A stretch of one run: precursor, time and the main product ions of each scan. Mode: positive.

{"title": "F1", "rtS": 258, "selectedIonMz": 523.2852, "peak_list": [[523.2836,100],[521.6132,29],[521.2819,23],[481.2629,10],[133.0843,10],[89.0603,9],[166.0901,8],[144.0772,6],[349.1811,5],[277.0984,5],[493.2632,4],[177.1103,4],[251.0795,4],[437.2425,3],[175.0746,3],[87.0429,3]]}

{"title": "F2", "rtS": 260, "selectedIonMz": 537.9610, "peak_list": [[537.9609,100],[535.9506,19],[536.2980,9],[89.0603,6],[133.0863,6],[177.1120,5],[481.2612,5],[535.3124,4],[449.2337,3],[393.2063,3],[189.0455,3],[463.2542,3]]}

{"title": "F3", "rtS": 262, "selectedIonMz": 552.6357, "peak_list": [[552.6346,100],[550.6263,22],[550.9653,13],[493.2650,8],[177.1105,7],[481.2623,6],[550.6745,5]]}

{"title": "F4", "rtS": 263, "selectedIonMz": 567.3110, "peak_list": [[567.3116,100],[565.3144,18],[565.6385,10],[133.0841,7],[89.0603,7],[525.2888,6],[210.1523,5],[144.0770,4],[405.2024,4]]}

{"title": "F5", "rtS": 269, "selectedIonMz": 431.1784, "peak_list": [[431.1780,100],[124.9370,16],[287.0628,12],[185.1148,5],[288.0670,2]]}

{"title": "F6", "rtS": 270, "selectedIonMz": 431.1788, "peak_list": [[431.1774,100],[124.9368,13],[287.0630,11],[185.1149,4],[288.0661,2]]}

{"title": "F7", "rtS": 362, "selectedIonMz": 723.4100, "peak_list": [[723.4150,100],[448.2204,28],[258.1862,24],[602.3593,23],[137.1308,20],[302.1736,18],[466.2346,18],[154.1593,16],[405.2153,14],[449.2143,12],[603.3607,12],[148.0365,11],[105.0340,11],[134.0597,10],[422.2390,9],[284.1701,7],[300.2063,7],[259.1909,7]]}

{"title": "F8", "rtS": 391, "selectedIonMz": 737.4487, "peak_list": [[737.4485,100],[307.2629,11],[177.1125,5],[734.4363,5],[133.0858,4],[308.2639,4],[200.9567,3],[690.7499,3],[734.7673,3],[262.9146,3],[680.4080,2]]}

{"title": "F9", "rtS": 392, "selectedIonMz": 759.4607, "peak_list": [[759.4617,100],[307.2632,6],[140.0689,4],[226.9507,3],[133.0853,3],[756.4469,2],[694.4299,2],[693.4234,2],[216.9268,2],[734.0944,1]]}

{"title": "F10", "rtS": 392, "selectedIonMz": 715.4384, "peak_list": [[715.4352,100],[307.2626,12],[89.0595,4],[308.2653,3],[712.9191,2],[226.9516,2],[690.0795,2],[675.7318,2],[177.1143,2],[133.0904,2]]}

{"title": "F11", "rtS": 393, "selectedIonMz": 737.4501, "peak_list": [[737.4462,100],[307.2639,8],[734.4401,6],[133.0857,5],[734.1035,3],[89.0629,3],[734.7650,3],[735.0949,3],[734.9491,3],[308.2688,2],[671.4064,2],[226.9486,2],[735.4796,2],[278.8958,2]]}

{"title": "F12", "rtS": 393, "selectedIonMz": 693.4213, "peak_list": [[693.4209,100],[690.4100,23],[307.2610,10],[690.7363,8],[690.0701,7],[89.0591,6],[133.0839,6],[226.9520,5],[691.0828,4],[216.9194,3],[691.4127,3]]}

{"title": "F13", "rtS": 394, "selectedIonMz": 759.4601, "peak_list": [[759.4624,100],[307.2615,11],[140.0673,6],[226.9518,6],[133.0830,4],[216.9245,4],[308.2671,4]]}

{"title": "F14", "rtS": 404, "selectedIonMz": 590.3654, "peak_list": [[590.3644,100],[307.2650,6],[308.2654,2],[343.2222,1],[331.1736,1]]}

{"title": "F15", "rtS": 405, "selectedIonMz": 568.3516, "peak_list": [[568.3506,100],[307.2623,7],[226.9528,1],[565.8455,1],[308.2694,1],[371.1678,1],[90.9765,1],[121.0986,1],[123.0786,1]]}

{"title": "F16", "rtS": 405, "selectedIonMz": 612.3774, "peak_list": [[612.3775,100],[546.3405,6],[128.9527,5],[546.8478,4],[371.1624,4],[307.2630,4],[200.9513,3]]}

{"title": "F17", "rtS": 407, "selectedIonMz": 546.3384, "peak_list": [[546.3400,100],[543.3818,13],[307.2643,11],[431.2701,6],[544.3840,5]]}

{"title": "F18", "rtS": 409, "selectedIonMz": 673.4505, "peak_list": [[673.4512,100],[200.9532,3]]}

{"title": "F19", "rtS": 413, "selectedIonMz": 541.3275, "peak_list": [[541.3270,100],[227.1988,11],[228.2062,2],[200.9527,1]]}

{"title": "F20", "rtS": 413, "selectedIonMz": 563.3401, "peak_list": [[563.3409,100],[227.2009,6],[497.2989,4],[497.8018,3],[82.9455,1]]}

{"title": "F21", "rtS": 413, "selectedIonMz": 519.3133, "peak_list": [[519.3139,100],[227.2001,14],[228.2041,2],[133.0841,1],[517.3682,1]]}

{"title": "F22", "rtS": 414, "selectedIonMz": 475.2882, "peak_list": [[475.2879,100],[227.2005,21],[228.2041,3],[472.2776,1],[95.0847,1],[133.0849,1],[473.3451,1],[89.0618,1],[85.1018,1]]}

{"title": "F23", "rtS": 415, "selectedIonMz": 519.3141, "peak_list": [[519.3138,100],[227.2015,12],[517.3637,8],[453.7755,5],[228.2089,4]]}

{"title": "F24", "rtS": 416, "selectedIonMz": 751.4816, "peak_list": [[751.4817,100]]}

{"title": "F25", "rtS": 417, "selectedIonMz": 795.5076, "peak_list": [[795.5081,100],[663.4308,1]]}

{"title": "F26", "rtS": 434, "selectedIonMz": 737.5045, "peak_list": [[737.5022,100],[200.9502,5],[216.9170,2],[264.9274,2]]}

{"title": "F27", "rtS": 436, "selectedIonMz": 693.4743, "peak_list": [[693.4758,100],[158.9630,11],[216.9217,7],[226.9496,5]]}

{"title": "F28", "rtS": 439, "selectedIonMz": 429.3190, "peak_list": [[429.3193,100],[311.2948,43],[312.3001,11],[158.9648,3],[85.1003,2],[109.1025,2]]}

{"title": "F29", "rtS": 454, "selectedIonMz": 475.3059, "peak_list": [[475.3048,100],[200.9519,11],[82.9454,6]]}

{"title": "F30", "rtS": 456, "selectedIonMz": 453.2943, "peak_list": [[453.2938,100]]}

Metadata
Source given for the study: Marine Sediment
MS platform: impact
This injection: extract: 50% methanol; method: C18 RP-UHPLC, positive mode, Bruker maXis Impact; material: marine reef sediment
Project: SEED Sediment Samples Dec 2018
Repository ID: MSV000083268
